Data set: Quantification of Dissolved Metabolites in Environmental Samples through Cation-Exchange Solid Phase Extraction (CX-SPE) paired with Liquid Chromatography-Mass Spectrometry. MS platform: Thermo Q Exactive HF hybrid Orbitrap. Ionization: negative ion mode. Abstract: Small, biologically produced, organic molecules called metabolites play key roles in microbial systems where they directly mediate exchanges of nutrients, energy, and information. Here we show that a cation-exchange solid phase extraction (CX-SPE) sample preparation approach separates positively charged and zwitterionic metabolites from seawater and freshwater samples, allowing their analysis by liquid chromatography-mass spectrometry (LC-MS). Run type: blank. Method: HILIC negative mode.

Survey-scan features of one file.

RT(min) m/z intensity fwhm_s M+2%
9.23 173.828 7.6e4 10 -
9.23 70.945 7.0e4 5 -
9.23 243.088 6.5e4 20 -
9.23 329.125 5.6e4 8 -
9.23 225.026 5.5e4 7 -
9.23 417.180 5.4e4 6 -
9.23 128.998 5.3e4 6 -
9.23 229.072 5.0e4 29 -
9.23 290.906 4.5e4 11 -
9.23 72.942 4.4e4 5 -
9.23 242.104 4.0e4 37 -
9.25 134.894 2.9e5 10 -
9.25 257.939 2.7e5 9 -
9.25 259.937 8.6e4 9 -
9.25 223.029 6.1e4 7 -
9.25 61.027 5.5e4 11 -
9.25 150.886 4.3e4 6 -
9.30 364.890 1.1e5 16 -
9.30 289.909 6.8e4 18 -
9.30 366.887 5.9e4 15 -
9.31 167.053 1.1e5 14 -
9.31 268.902 9.0e4 20 -
9.31 212.131 7.1e4 19 -
9.31 270.899 4.7e4 23 -
9.33 95.984 4.1e4 14 -
9.34 193.050 3.7e4 7 -
9.39 114.935 1.6e5 20 -
9.42 134.071 1.0e5 15 -
9.42 61.027 5.8e4 4 -
9.42 78.973 5.7e4 43 -
9.42 199.073 4.4e4 12 -
9.42 224.093 4.2e4 29 -
9.44 136.051 3.1e5 6 -
9.44 82.029 2.8e5 11 -
9.44 176.082 3.8e4 32 -
9.45 143.034 2.6e5 23 -
9.45 111.055 1.9e5 15 -
9.45 66.009 1.7e5 6 -
9.45 108.019 1.2e5 8 -
9.45 167.053 1.2e5 7 -
9.45 84.019 7.0e4 20 -
9.45 69.008 6.7e4 10 -
9.45 94.997 5.0e4 27 -
9.45 115.050 4.3e4 6 -
9.45 158.072 4.2e4 22 -
9.47 122.035 1.9e5 17 -
9.47 149.046 1.2e5 13 -
9.47 190.073 8.9e4 16 -
9.47 212.017 7.6e4 48 -
9.47 84.027 4.7e4 21 -
9.47 135.019 4.1e4 8 -
9.47 137.046 4.0e4 20 -
9.47 76.003 3.8e4 11 -
9.48 174.078 7.0e4 8 -
9.48 230.105 5.2e4 13 -
9.48 169.493 4.9e4 13 -
9.48 188.093 3.9e4 12 -
9.48 157.086 3.8e4 60 -
9.48 159.030 3.7e4 26 -
9.50 61.004 7.2e4 40 -
9.50 82.960 4.0e4 14 -
9.50 229.063 3.7e4 24 -
9.52 135.044 1.2e5 10 -
9.52 61.027 5.8e4 15 -
9.53 121.029 2.9e5 94 -
9.53 61.116 1.6e5 20 -
9.53 146.965 1.0e5 22 -
9.53 99.044 8.8e4 25 -
9.55 179.034 3.0e5 12 -
9.55 355.098 8.9e4 41 -
9.55 212.878 5.8e4 14 -
9.55 182.996 5.5e4 7 -
9.55 211.276 5.1e4 30 -
9.55 297.154 4.6e4 21 -
9.55 178.054 4.0e4 16 -
9.56 136.051 2.2e5 6 -
9.56 250.037 1.9e5 73 -
9.56 141.000 1.6e5 9 -
9.56 156.066 5.0e4 35 -
9.58 107.037 4.2e4 10 -
9.59 212.134 6.2e4 9 -
9.59 211.074 4.3e4 21 -
9.63 221.024 1.6e5 9 -
9.63 272.019 1.6e5 119 -
9.63 167.053 1.2e5 21 -
9.63 135.044 7.3e4 6 -
9.63 204.089 5.4e4 22 -
9.63 537.213 4.7e4 29 -
9.67 118.014 1.1e5 8 -
9.70 166.022 6.8e4 50 -
9.70 212.131 6.5e4 21 -
9.72 114.935 1.8e5 46 -
9.72 216.992 7.6e4 7 -
9.72 94.962 5.3e4 113 -
9.72 215.010 4.7e4 54 -
9.72 94.997 4.4e4 14 -
9.74 312.012 1.2e5 117 -
9.74 125.899 7.2e4 79 -
9.74 94.996 5.3e4 30 -
9.74 170.027 3.7e4 27 -
9.75 237.090 3.8e4 7 -
9.77 227.098 4.9e4 25 -
9.77 364.889 4.2e4 12 -
9.78 61.116 1.9e5 14 -
9.78 92.927 5.0e4 19 -
9.80 61.001 2.8e5 7 -
9.80 61.017 1.0e5 20 -
9.83 195.016 5.0e4 9 -
9.85 337.907 1.5e5 179 -
9.86 113.060 8.2e4 14 -
9.86 108.995 4.2e4 84 -
9.86 154.087 3.7e4 56 -
9.88 258.922 3.7e4 5 -
9.92 215.033 4.0e4 19 -
9.94 87.019 1.6e5 11 -
9.96 111.019 3.4e5 4 -
9.96 84.019 3.3e5 4 -
9.96 133.040 3.3e5 4 -
9.96 158.047 3.2e5 5 -
9.96 173.046 3.1e5 4 -
9.96 210.078 3.1e5 4 -
9.96 158.072 3.0e5 4 -
9.96 132.867 2.9e5 4 -
9.96 97.040 2.9e5 4 -
9.96 152.046 2.9e5 5 -
9.96 174.078 2.7e5 5 -
9.96 190.073 2.7e5 4 -
9.96 183.067 2.7e5 4 -
9.96 114.019 2.6e5 5 -
9.96 139.006 2.6e5 132 -
9.96 161.083 2.6e5 4 -
9.96 146.035 2.6e5 4 -
9.96 346.872 2.5e5 4 -
9.96 135.056 2.5e5 4 -
9.96 116.024 2.5e5 4 -
9.96 348.870 2.4e5 5 -
9.96 165.078 2.4e5 4 -
9.96 155.036 2.4e5 5 -
9.96 228.089 2.3e5 5 -
9.96 125.035 2.3e5 8 -
9.96 117.019 2.3e5 4 -
9.96 138.030 2.3e5 4 -
9.96 137.035 2.2e5 4 -
9.96 113.035 2.2e5 4 -
9.96 156.056 2.2e5 4 -
9.96 140.046 2.2e5 6 -
9.96 110.071 2.1e5 5 -
9.96 139.051 2.1e5 4 -
9.96 203.093 2.1e5 4 -
9.96 96.056 2.1e5 9 -
9.96 188.057 2.1e5 6 -
9.96 164.082 2.0e5 5 -
9.96 227.105 2.0e5 8 -
9.96 96.008 1.9e5 4 -
9.96 204.089 1.9e5 4 -
9.96 127.050 1.9e5 4 -
9.96 141.000 1.9e5 101 -
9.96 200.057 1.8e5 7 -
9.96 215.093 1.8e5 7 -
9.96 162.078 1.8e5 4 -
9.96 176.082 1.8e5 4 -
9.96 134.864 1.8e5 7 -
9.96 239.106 1.8e5 6 -
9.96 89.013 1.8e5 4 -
9.96 154.061 1.7e5 5 -
9.96 67.029 1.7e5 8 -
9.96 167.053 1.7e5 11 -
9.96 191.057 1.7e5 4 -
9.96 188.094 1.7e5 5 -
9.96 88.003 1.6e5 4 -
9.96 123.019 1.6e5 4 -
9.96 203.057 1.5e5 7 -
9.96 237.089 1.5e5 4 -
9.96 184.007 1.5e5 4 -
9.96 100.003 1.5e5 7 -
9.96 150.030 1.5e5 5 -
9.96 95.060 1.5e5 5 -
9.96 228.070 1.5e5 6 -
9.96 143.035 1.5e5 4 -
9.96 135.030 1.4e5 4 -
9.96 169.052 1.4e5 4 -
9.96 199.074 1.4e5 4 -
9.96 98.035 1.4e5 8 -
9.96 126.030 1.3e5 6 -
9.96 99.055 1.3e5 5 -
9.96 112.039 1.3e5 6 -
9.96 164.046 1.3e5 7 -
9.96 112.998 1.3e5 4 -
9.96 170.046 1.2e5 8 -
9.96 242.105 1.2e5 3 -
9.96 110.024 1.2e5 4 -
9.96 141.030 1.1e5 8 -
9.96 226.109 1.1e5 4 -
9.96 117.045 1.1e5 4 -
9.96 177.041 1.1e5 5 -
9.96 185.046 1.0e5 4 -
9.96 61.027 9.0e4 19 -
9.96 235.122 8.6e4 14 -
9.96 116.034 8.5e4 8 -
9.96 101.035 7.2e4 8 -
